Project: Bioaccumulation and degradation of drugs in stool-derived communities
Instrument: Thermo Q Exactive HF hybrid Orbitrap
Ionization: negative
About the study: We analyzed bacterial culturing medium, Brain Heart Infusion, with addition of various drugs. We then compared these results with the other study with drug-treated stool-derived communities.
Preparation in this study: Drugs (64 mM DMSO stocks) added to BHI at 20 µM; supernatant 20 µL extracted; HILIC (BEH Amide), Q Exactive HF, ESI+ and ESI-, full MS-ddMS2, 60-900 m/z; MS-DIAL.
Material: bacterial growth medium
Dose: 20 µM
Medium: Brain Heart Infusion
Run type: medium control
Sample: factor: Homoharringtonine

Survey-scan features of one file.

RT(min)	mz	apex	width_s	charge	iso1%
1.55	189.096	1.9e5	7	-	-
1.56	180.066	7.5e5	46	1	12
1.56	214.108	3.3e5	7	-	-
1.56	224.104	2.6e5	6	-	-
1.56	277.184	2.5e5	6	-	-
1.56	291.200	2.1e5	5	-	-
1.56	183.041	1.7e5	8	-	-
1.56	305.216	1.5e5	9	-	-
1.56	362.092	1.5e5	5	-	-
1.56	169.036	1.4e5	6	-	-
1.56	398.193	1.4e5	8	-	-
1.56	132.867	1.3e5	11	-	-
1.57	424.176	6.4e5	5	1	19
1.57	376.181	2.9e5	4	-	-
1.57	232.939	2.1e5	9	-	-
1.57	264.088	1.7e5	7	-	-
1.57	270.110	1.4e5	6	-	-
1.57	86.993	1.4e5	13	-	-
1.57	152.996	1.2e5	22	-	-
1.58	155.046	1.6e5	6	-	-
1.59	189.033	1.0e6	5	-	-
1.59	215.103	7.4e5	13	-	-
1.59	127.000	2.7e5	11	-	-
1.59	165.019	1.9e5	17	-	-
1.59	430.219	1.6e5	6	-	-
1.59	294.119	1.3e5	6	-	-
1.60	172.061	1.0e6	8	1	10
1.60	133.023	4.7e5	4	-	-
1.60	128.071	3.7e5	7	-	-
1.60	321.109	3.6e5	5	-	-
1.60	302.092	2.7e5	3	-	-
1.60	500.226	2.4e5	7	1	29
1.60	252.948	2.2e5	22	-	-
1.60	184.043	2.2e5	6	-	-
1.60	314.136	1.9e5	11	-	-
1.60	431.161	1.6e5	5	-	-
1.60	381.116	1.4e5	7	-	-
1.60	440.166	3.2e5	11	-	-
1.60	278.100	1.7e5	8	-	-
1.60	357.079	1.7e5	5	-	-
